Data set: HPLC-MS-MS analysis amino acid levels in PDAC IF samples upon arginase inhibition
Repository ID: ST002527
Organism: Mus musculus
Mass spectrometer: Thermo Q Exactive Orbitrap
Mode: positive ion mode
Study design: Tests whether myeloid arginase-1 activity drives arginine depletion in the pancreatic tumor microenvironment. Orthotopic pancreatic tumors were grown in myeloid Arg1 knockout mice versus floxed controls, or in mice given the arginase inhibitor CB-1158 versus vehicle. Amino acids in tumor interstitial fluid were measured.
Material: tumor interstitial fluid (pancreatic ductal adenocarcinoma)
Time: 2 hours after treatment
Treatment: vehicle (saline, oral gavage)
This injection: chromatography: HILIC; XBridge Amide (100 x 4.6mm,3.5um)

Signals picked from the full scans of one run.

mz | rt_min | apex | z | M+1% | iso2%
351.0006 | 10.57 | 7.8e5 | - | - | -
228.0368 | 10.57 | 4.8e5 | 1 | 6 | -
288.0578 | 10.57 | 2.4e5 | - | - | -
310.0396 | 10.57 | 1.9e5 | - | - | -
244.9537 | 10.57 | 1.5e5 | - | - | -
156.0417 | 10.57 | 1.1e5 | - | - | -
285.9953 | 10.57 | 4.5e4 | - | - | -
203.1017 | 10.57 | 4.2e4 | - | - | -
169.0969 | 10.57 | 4.0e4 | - | - | -
146.1602 | 10.57 | 3.3e4 | - | - | -
433.0036 | 10.60 | 2.7e5 | - | - | -
184.0642 | 10.60 | 1.1e5 | - | - | -
392.0427 | 10.60 | 4.9e4 | - | - | -
165.0878 | 10.65 | 3.8e5 | - | - | -
244.0109 | 10.65 | 2.4e5 | - | - | -
162.1123 | 10.65 | 2.4e5 | - | - | -
160.1330 | 10.65 | 1.9e5 | - | - | -
326.0134 | 10.65 | 1.0e5 | - | - | -
204.1226 | 10.65 | 6.3e4 | - | - | -
369.0555 | 10.65 | 5.1e4 | - | - | -
198.0522 | 10.65 | 5.0e4 | - | - | -
262.1395 | 10.65 | 4.6e4 | - | - | -
301.9691 | 10.65 | 3.8e4 | - | - | -
76.0756 | 10.67 | 1.7e5 | - | - | -
176.1390 | 10.67 | 5.9e4 | - | - | -
264.0135 | 10.75 | 1.0e5 | - | - | -
143.0234 | 10.75 | 3.3e4 | - | - | -
347.0736 | 10.78 | 1.0e5 | - | - | -
259.9849 | 10.78 | 4.6e4 | - | - | -
266.0106 | 10.78 | 4.2e4 | - | - | -
184.0454 | 10.82 | 4.7e4 | - | - | -
304.0315 | 10.85 | 9.3e4 | - | - | -
281.0206 | 10.85 | 6.6e4 | - | - | -
242.6415 | 10.93 | 5.5e4 | - | - | -
389.1205 | 10.93 | 4.4e4 | - | - | -
197.9605 | 10.93 | 3.7e4 | - | - | -
181.9805 | 10.95 | 3.3e4 | - | - | -
399.1437 | 10.98 | 1.5e5 | 1 | 18 | -
224.0270 | 10.98 | 1.2e5 | - | - | -
217.9379 | 10.98 | 6.9e4 | - | - | -
184.0841 | 10.98 | 5.6e4 | - | - | -
176.8751 | 10.98 | 5.6e4 | - | - | -
364.0435 | 10.98 | 4.9e4 | - | - | -
146.1708 | 10.98 | 3.8e4 | - | - | -
200.1642 | 10.98 | 3.7e4 | - | - | -
237.9785 | 11.00 | 1.9e5 | - | - | -
325.0918 | 11.00 | 1.1e5 | - | - | -
279.9874 | 11.00 | 7.3e4 | - | - | -
341.9872 | 11.00 | 4.2e4 | - | - | -
184.0647 | 11.03 | 1.6e5 | - | - | -
323.0674 | 11.03 | 6.8e4 | - | - | -
146.1601 | 11.03 | 3.6e4 | - | - | -
123.0551 | 11.05 | 7.4e5 | - | - | -
158.0121 | 11.05 | 1.2e5 | - | - | -
367.1385 | 11.05 | 1.1e5 | - | - | -
282.0409 | 11.05 | 9.1e4 | - | - | -
184.0450 | 11.05 | 5.2e4 | - | - | -
98.9748 | 11.05 | 4.0e4 | - | - | -
184.0798 | 11.08 | 1.1e5 | - | - | -
89.0709 | 11.08 | 3.4e4 | - | - | -
164.0738 | 11.10 | 1.8e5 | - | - | -
223.0322 | 11.10 | 8.7e4 | - | - | -
149.0707 | 11.10 | 4.2e4 | - | - | -
395.1947 | 11.10 | 4.0e4 | - | - | -
153.0900 | 11.13 | 2.5e5 | - | - | -
117.1134 | 11.13 | 2.3e5 | - | - | -
308.0905 | 11.13 | 7.5e4 | - | - | -
242.1260 | 11.13 | 6.8e4 | - | - | -
124.9997 | 11.13 | 4.2e4 | - | - | -
294.9288 | 11.13 | 4.1e4 | - | - | -
196.9521 | 11.16 | 9.5e4 | - | - | -
185.0705 | 11.16 | 6.7e4 | - | - | -
243.0989 | 11.16 | 5.6e4 | - | - | -
179.9943 | 11.16 | 5.2e4 | - | - | -
127.1229 | 11.18 | 1.4e5 | - | - | -
139.1226 | 11.18 | 3.9e4 | - | - | -
140.0017 | 11.21 | 5.3e5 | - | - | -
186.0770 | 11.21 | 1.4e5 | - | - | -
184.0817 | 11.21 | 1.4e5 | - | - | -
199.0008 | 11.21 | 7.1e4 | - | - | -
279.0048 | 11.23 | 3.3e4 | - | - | -
184.0663 | 11.26 | 1.6e5 | - | - | -
434.8912 | 11.26 | 8.9e4 | - | - | -
417.8648 | 11.28 | 3.3e4 | - | - | -
122.0811 | 11.31 | 6.5e5 | - | - | -
147.0782 | 11.31 | 1.4e5 | - | - | -
149.1283 | 11.41 | 1.9e5 | - | - | -
196.8775 | 11.41 | 7.1e4 | - | - | -
139.0501 | 11.41 | 3.8e4 | - | - | -
207.1237 | 11.41 | 3.2e4 | - | - | -
302.2432 | 11.44 | 4.0e4 | - | - | -
172.1190 | 11.44 | 3.9e4 | - | - | -
218.9838 | 11.44 | 3.5e4 | - | - | -
286.2484 | 11.46 | 1.8e5 | 1 | 20 | -
262.0503 | 11.46 | 6.2e4 | - | - | -
337.1454 | 11.46 | 5.0e4 | - | - | -
351.1574 | 11.46 | 3.9e4 | - | - | -
123.0552 | 11.49 | 7.0e5 | - | - | -
155.0869 | 11.49 | 9.0e4 | - | - | -
139.1227 | 11.49 | 4.0e4 | - | - | -
225.1316 | 11.49 | 3.3e4 | - | - | -
324.1577 | 11.59 | 4.3e4 | - | - | -
247.2094 | 11.59 | 3.6e4 | - | - | -
123.0551 | 11.67 | 7.8e5 | - | - | -
121.0810 | 11.67 | 4.7e5 | - | - | -
133.1045 | 11.69 | 1.7e5 | - | - | -
122.0784 | 11.71 | 1.6e5 | - | - | -
140.0941 | 11.71 | 9.9e4 | - | - | -
204.1470 | 11.71 | 8.4e4 | - | - | -
258.0040 | 11.71 | 7.0e4 | - | - | -
273.9780 | 11.71 | 7.0e4 | - | - | -
228.2317 | 11.71 | 6.4e4 | - | - | -
282.0483 | 11.71 | 6.2e4 | - | - | -
255.0577 | 11.71 | 6.1e4 | - | - | -
279.6855 | 11.71 | 4.6e4 | - | - | -
320.0040 | 11.71 | 4.4e4 | - | - | -
240.0379 | 11.71 | 4.3e4 | - | - | -
129.0675 | 11.74 | 4.4e4 | - | - | -
244.1904 | 11.74 | 3.6e4 | - | - | -
140.0617 | 11.74 | 3.5e4 | - | - | -
96.9276 | 11.74 | 3.2e4 | - | - | -
142.1225 | 11.74 | 3.2e4 | - | - | -
140.0482 | 11.76 | 1.5e5 | - | - | -
140.1243 | 11.76 | 1.4e5 | - | - | -
115.0695 | 11.76 | 1.3e5 | - | - | -
168.1389 | 11.76 | 5.2e4 | - | - | -
193.0347 | 11.79 | 4.2e4 | - | - | -
158.9960 | 11.79 | 3.2e4 | - | - | -
122.0795 | 11.81 | 3.8e5 | - | - | -
260.0575 | 11.81 | 6.7e4 | - | - | -
122.0757 | 11.81 | 6.4e4 | - | - | -
67.0417 | 11.81 | 5.7e4 | - | - | -
180.0618 | 11.81 | 5.5e4 | - | - | -
117.0657 | 11.81 | 4.5e4 | - | - | -
301.1515 | 11.81 | 4.4e4 | - | - | -
359.3145 | 11.81 | 3.2e4 | - | - | -
189.1342 | 11.84 | 7.7e5 | 1 | 10 | -
122.0799 | 11.84 | 4.9e5 | - | - | -
140.0465 | 11.84 | 2.8e5 | - | - | -
140.1166 | 11.84 | 2.7e5 | - | - | -
205.1542 | 11.84 | 2.0e5 | - | - | -
216.0193 | 11.84 | 1.7e5 | - | - | -
199.1425 | 11.84 | 1.2e5 | - | - | -
140.0623 | 11.84 | 1.1e5 | - | - | -
122.0711 | 11.84 | 1.1e5 | - | - | -
122.0347 | 11.84 | 1.0e5 | - | - | -
133.1331 | 11.84 | 9.2e4 | - | - | -
140.0823 | 11.84 | 8.2e4 | - | - | -
177.0604 | 11.84 | 6.9e4 | - | - | -
133.0927 | 11.84 | 6.9e4 | - | - | -
219.0811 | 11.84 | 6.0e4 | - | - | -
377.1011 | 11.84 | 5.8e4 | - | - | -
359.1481 | 11.84 | 5.3e4 | - | - | -
478.2366 | 11.84 | 5.3e4 | - | - | -
399.1666 | 11.84 | 4.4e4 | - | - | -
175.1437 | 11.84 | 4.1e4 | - | - | -
137.0457 | 11.84 | 4.0e4 | - | - | -
341.0638 | 11.84 | 3.8e4 | - | - | -
127.0322 | 11.84 | 3.2e4 | - | - | -
200.0455 | 11.87 | 6.4e5 | - | - | -
140.1006 | 11.87 | 5.6e5 | - | - | -
70.0651 | 11.87 | 4.5e5 | - | - | -
122.0880 | 11.87 | 3.1e5 | - | - | -
117.0738 | 11.87 | 2.5e5 | - | - | -
122.0931 | 11.87 | 1.6e5 | - | - | -
456.2552 | 11.87 | 1.5e5 | - | - | -
339.1458 | 11.87 | 1.3e5 | - | - | -
361.1280 | 11.87 | 1.3e5 | - | - | -
272.1975 | 11.87 | 1.2e5 | - | - | -
345.1539 | 11.87 | 1.2e5 | - | - | -
317.1549 | 11.87 | 1.1e5 | - | - | -
140.1213 | 11.87 | 8.0e4 | - | - | -
122.0470 | 11.87 | 7.2e4 | - | - | -
139.3377 | 11.87 | 6.4e4 | - | - | -
140.8833 | 11.87 | 6.0e4 | - | - | -
139.0987 | 11.87 | 4.5e4 | - | - | -
397.1042 | 11.87 | 4.2e4 | - | - | -
272.0913 | 11.87 | 4.2e4 | - | - | -
120.0808 | 11.87 | 3.7e4 | - | - | -
128.1069 | 11.87 | 3.7e4 | - | - | -
355.1193 | 11.87 | 3.2e4 | - | - | -
178.0635 | 11.89 | 7.7e5 | - | - | -
121.0873 | 11.89 | 4.1e5 | - | - | -
140.1278 | 11.89 | 2.4e5 | - | - | -
122.1004 | 11.89 | 1.6e5 | - | - | -
260.1076 | 11.89 | 9.1e4 | - | - | -
138.1013 | 11.89 | 8.1e4 | - | - | -
278.2046 | 11.89 | 7.8e4 | - | - | -
170.0923 | 11.89 | 5.0e4 | - | - | -
122.0600 | 11.89 | 4.1e4 | - | - | -
134.1174 | 11.89 | 3.5e4 | - | - | -
383.1109 | 11.89 | 3.3e4 | - | - | -
74.0721 | 11.91 | 1.4e5 | - | - | -
163.1109 | 11.91 | 9.1e4 | - | - | -
375.1223 | 11.91 | 8.2e4 | - | - | -
171.0526 | 11.91 | 6.7e4 | - | - | -
184.0973 | 11.91 | 4.9e4 | - | - | -
256.0117 | 11.91 | 4.1e4 | - | - | -
229.0946 | 11.91 | 3.9e4 | - | - | -
433.3299 | 11.91 | 3.8e4 | - | - | -
301.1776 | 11.91 | 3.4e4 | - | - | -
176.0918 | 11.91 | 3.3e4 | - | - | -
339.1359 | 11.91 | 3.2e4 | - | - | -
279.1020 | 11.94 | 5.9e5 | - | - | -
323.1727 | 11.94 | 5.0e5 | - | - | -
198.1608 | 11.94 | 2.0e5 | - | - | -
238.0756 | 11.94 | 1.9e5 | - | - | -
281.1265 | 11.94 | 1.4e5 | - | - | -
222.0981 | 11.94 | 8.7e4 | - | - | -
104.0867 | 11.94 | 8.1e4 | - | - | -
134.0939 | 11.94 | 7.1e4 | - | - | -
276.0313 | 11.94 | 6.7e4 | - | - | -
93.0991 | 11.94 | 5.9e4 | - | - | -
320.0785 | 11.94 | 5.7e4 | - | - | -
138.1079 | 11.94 | 5.3e4 | - | - | -
428.2856 | 11.94 | 5.2e4 | - | - | -
316.1615 | 11.94 | 5.1e4 | - | - | -
123.0906 | 11.94 | 5.1e4 | - | - | -
322.1687 | 11.94 | 3.5e4 | - | - | -
321.1300 | 11.94 | 3.4e4 | - | - | -
377.1194 | 11.94 | 3.2e4 | - | - | -
162.0896 | 11.96 | 6.0e5 | - | - | -
141.1120 | 11.96 | 9.1e4 | - | - | -
303.1081 | 11.96 | 6.3e4 | - | - | -
77.0268 | 11.96 | 5.1e4 | - | - | -
212.1603 | 11.96 | 4.5e4 | - | - | -
120.0556 | 11.96 | 4.0e4 | - | - | -
421.1487 | 11.96 | 3.4e4 | - | - | -
140.0872 | 11.99 | 3.2e5 | - | - | -
185.1177 | 11.99 | 1.1e5 | - | - | -
419.3146 | 11.99 | 1.0e5 | - | - | -
301.1898 | 11.99 | 7.3e4 | - | - | -
298.0219 | 11.99 | 6.4e4 | - | - | -
202.0435 | 11.99 | 6.0e4 | - | - | -
168.1228 | 11.99 | 4.2e4 | - | - | -
449.2443 | 11.99 | 3.9e4 | - | - | -
365.1559 | 11.99 | 3.5e4 | - | - | -
121.0940 | 12.01 | 8.0e5 | - | - | -
122.1015 | 12.01 | 1.8e5 | - | - | -
140.0972 | 12.01 | 1.8e5 | - | - | -
122.0921 | 12.01 | 1.5e5 | - | - | -
147.1054 | 12.01 | 1.1e5 | - | - | -
122.0682 | 12.01 | 1.1e5 | - | - | -
377.1756 | 12.01 | 8.8e4 | - | - | -
122.1119 | 12.01 | 5.0e4 | - | - | -
353.1313 | 12.01 | 4.4e4 | - | - | -
139.8768 | 12.01 | 4.1e4 | - | - | -
140.1315 | 12.04 | 7.1e4 | - | - | -
122.1031 | 12.04 | 6.3e4 | - | - | -
140.8850 | 12.04 | 4.7e4 | - | - | -
140.0482 | 12.06 | 2.1e5 | - | - | -
140.1700 | 12.06 | 1.6e5 | - | - | -
122.1349 | 12.06 | 6.8e4 | - | - | -
155.1184 | 12.06 | 5.9e4 | - | - | -
375.0974 | 12.06 | 5.2e4 | - | - | -
142.1222 | 12.06 | 3.6e4 | - | - | -
260.1965 | 12.09 | 3.9e5 | 1 | 14 | -
223.0826 | 12.09 | 3.6e5 | - | - | -
286.2129 | 12.09 | 1.5e5 | - | - | -
140.1373 | 12.09 | 5.1e4 | - | - | -
140.0781 | 12.09 | 4.7e4 | - | - | -
187.1309 | 12.11 | 1.5e5 | - | - | -
155.1329 | 12.11 | 9.0e4 | - | - | -
140.1420 | 12.11 | 6.6e4 | - | - | -
298.0962 | 12.11 | 6.0e4 | - | - | -
184.0816 | 12.11 | 5.8e4 | - | - | -
324.2268 | 12.11 | 5.3e4 | - | - | -
164.1076 | 12.11 | 4.0e4 | - | - | -
143.0296 | 12.11 | 3.4e4 | - | - | -
184.1298 | 12.13 | 4.5e5 | - | - | -
147.1176 | 12.13 | 1.6e5 | - | - | -
167.1032 | 12.13 | 9.5e4 | - | - | -
213.0744 | 12.13 | 4.4e4 | - | - | -
246.2364 | 12.13 | 4.0e4 | - | - | -
210.2666 | 12.13 | 3.7e4 | - | - | -
147.0468 | 12.13 | 3.5e4 | - | - | -
436.2531 | 12.13 | 3.2e4 | - | - | -
147.1075 | 12.16 | 1.4e5 | - | - | -
324.1587 | 12.16 | 7.7e4 | - | - | -
122.0719 | 12.16 | 7.5e4 | - | - | -
186.1332 | 12.16 | 7.4e4 | - | - | -
129.0673 | 12.16 | 7.2e4 | - | - | -
368.1917 | 12.16 | 5.8e4 | - | - | -
309.1648 | 12.16 | 5.3e4 | - | - | -
463.2600 | 12.16 | 4.3e4 | - | - | -
223.0241 | 12.16 | 3.7e4 | - | - | -
197.1004 | 12.16 | 3.6e4 | - | - | -
139.1230 | 12.16 | 3.5e4 | - | - | -
147.1326 | 12.16 | 3.4e4 | - | - | -
140.1031 | 12.18 | 7.1e5 | - | - | -
294.2271 | 12.18 | 8.0e4 | - | - | -
183.1201 | 12.18 | 4.8e4 | - | - | -
177.1089 | 12.18 | 4.4e4 | - | - | -
188.1277 | 12.18 | 4.0e4 | - | - | -
128.1070 | 12.18 | 3.6e4 | - | - | -
154.1233 | 12.21 | 7.5e5 | - | - | -
84.0807 | 12.21 | 4.7e5 | - | - | -
185.1200 | 12.21 | 2.6e5 | - | - | -
185.1355 | 12.21 | 2.6e5 | - | - | -
148.1096 | 12.21 | 2.0e5 | - | - | -
90.0945 | 12.21 | 1.8e5 | - | - | -
207.0503 | 12.21 | 1.5e5 | - | - | -
154.1297 | 12.21 | 1.4e5 | - | - | -
245.0804 | 12.21 | 1.4e5 | - | - | -
140.0900 | 12.21 | 1.2e5 | - | - | -
185.1381 | 12.21 | 1.0e5 | - | - | -
215.0644 | 12.21 | 7.9e4 | - | - | -
199.0906 | 12.21 | 6.9e4 | - | - | -
169.0941 | 12.21 | 6.8e4 | - | - | -
330.1772 | 12.21 | 6.6e4 | - | - | -
130.0912 | 12.21 | 5.3e4 | - | - | -
418.2426 | 12.21 | 4.0e4 | - | - | -
207.1087 | 12.23 | 4.0e5 | - | - | -
185.1183 | 12.23 | 2.8e5 | - | - | -
147.1064 | 12.23 | 1.7e5 | - | - | -
191.0764 | 12.23 | 1.3e5 | - | - | -
91.0834 | 12.23 | 6.9e4 | - | - | -
185.2191 | 12.23 | 5.8e4 | - | - | -
190.1561 | 12.23 | 5.3e4 | - | - | -
185.1438 | 12.23 | 4.4e4 | - | - | -
101.1072 | 12.23 | 4.2e4 | - | - | -
163.1073 | 12.23 | 3.9e4 | - | - | -
225.0809 | 12.23 | 3.3e4 | - | - | -
212.1486 | 12.23 | 3.2e4 | - | - | -
338.1914 | 12.23 | 3.2e4 | - | - | -
138.1052 | 12.26 | 1.2e5 | - | - | -
286.1068 | 12.26 | 6.1e4 | - | - | -
253.0947 | 12.26 | 5.6e4 | - | - | -
157.1306 | 12.26 | 5.2e4 | - | - | -
185.0972 | 12.26 | 4.7e4 | - | - | -
185.1552 | 12.26 | 4.7e4 | - | - | -
147.0916 | 12.26 | 3.7e4 | - | - | -
126.0911 | 12.26 | 3.2e4 | - | - | -
185.1337 | 12.28 | 2.0e5 | - | - | -
136.1000 | 12.28 | 1.1e5 | - | - | -
245.0645 | 12.28 | 4.9e4 | - | - | -
147.1210 | 12.31 | 6.3e4 | - | - | -
185.0345 | 12.31 | 5.2e4 | - | - | -
199.9988 | 12.31 | 5.2e4 | - | - | -
163.1326 | 12.33 | 8.5e4 | - | - | -
146.1588 | 12.33 | 4.6e4 | - | - | -
433.3298 | 12.33 | 3.4e4 | - | - | -
415.2104 | 12.33 | 3.2e4 | - | - | -
369.2484 | 12.35 | 2.3e5 | 1 | 19 | -
155.1343 | 12.35 | 6.7e4 | - | - | -
138.1156 | 12.35 | 3.6e4 | - | - | -
79.9896 | 12.38 | 6.8e5 | - | - | -
140.1029 | 12.40 | 3.9e5 | - | - | -
121.0810 | 12.51 | 4.0e5 | - | - | -
140.1693 | 12.51 | 7.1e4 | - | - | -
139.1230 | 12.51 | 3.7e4 | - | - | -
186.9949 | 12.53 | 4.7e4 | - | - | -
210.1960 | 12.56 | 5.7e4 | - | - | -
258.0041 | 12.61 | 4.2e4 | - | - | -
140.1032 | 12.63 | 1.7e5 | - | - | -
325.1598 | 12.76 | 1.2e5 | - | - | -
140.1696 | 12.76 | 3.9e4 | - | - | -
142.9478 | 12.84 | 5.6e4 | - | - | -
174.8957 | 12.91 | 8.0e4 | - | - | -
193.1544 | 12.91 | 7.8e4 | - | - | -
139.1227 | 12.91 | 4.8e4 | - | - | -
159.1488 | 12.96 | 5.5e4 | - | - | -
175.1439 | 12.99 | 5.4e5 | 1 | 9 | -
262.0504 | 13.01 | 3.6e4 | - | - | -
298.1865 | 13.14 | 3.7e4 | - | - | -
119.1178 | 13.17 | 3.7e4 | - | - | -
146.1590 | 13.27 | 5.5e4 | - | - | -
140.1033 | 13.29 | 5.7e4 | - | - | -
206.1515 | 13.34 | 9.2e4 | 2 | 23 | -
83.0576 | 13.34 | 3.5e4 | - | - | -
153.0899 | 13.55 | 2.2e5 | - | - | -
117.1134 | 13.55 | 1.8e5 | - | - | -
155.0869 | 13.55 | 7.7e4 | - | - | -
79.9896 | 13.57 | 7.7e5 | - | - | -
123.0551 | 13.62 | 6.7e5 | - | - | -
351.1573 | 13.65 | 4.7e4 | - | - | -
123.0552 | 13.78 | 6.3e5 | - | - | -
343.3060 | 14.11 | 3.3e4 | - | - | -
146.1592 | 14.13 | 7.6e4 | - | - | -
146.1600 | 14.13 | 6.1e4 | - | - | -
286.2484 | 14.26 | 2.4e5 | - | - | -
123.0552 | 14.29 | 6.5e5 | - | - | -
123.0552 | 14.59 | 6.0e5 | - | - | -
252.1439 | 14.59 | 5.7e4 | - | - | -
131.1178 | 14.62 | 7.8e5 | - | - | -
113.1072 | 14.62 | 6.1e5 | - | - | -
173.1283 | 14.64 | 7.2e5 | - | - | -
90.0916 | 14.64 | 5.2e5 | - | - | -
146.1589 | 14.64 | 9.4e4 | - | - | -
146.1698 | 14.67 | 8.6e4 | - | - | -
74.0964 | 14.69 | 8.5e5 | - | - | -
146.1597 | 14.74 | 8.5e4 | - | - | -
131.1178 | 14.87 | 8.2e5 | - | - | -
123.0552 | 14.92 | 6.8e5 | - | - | -
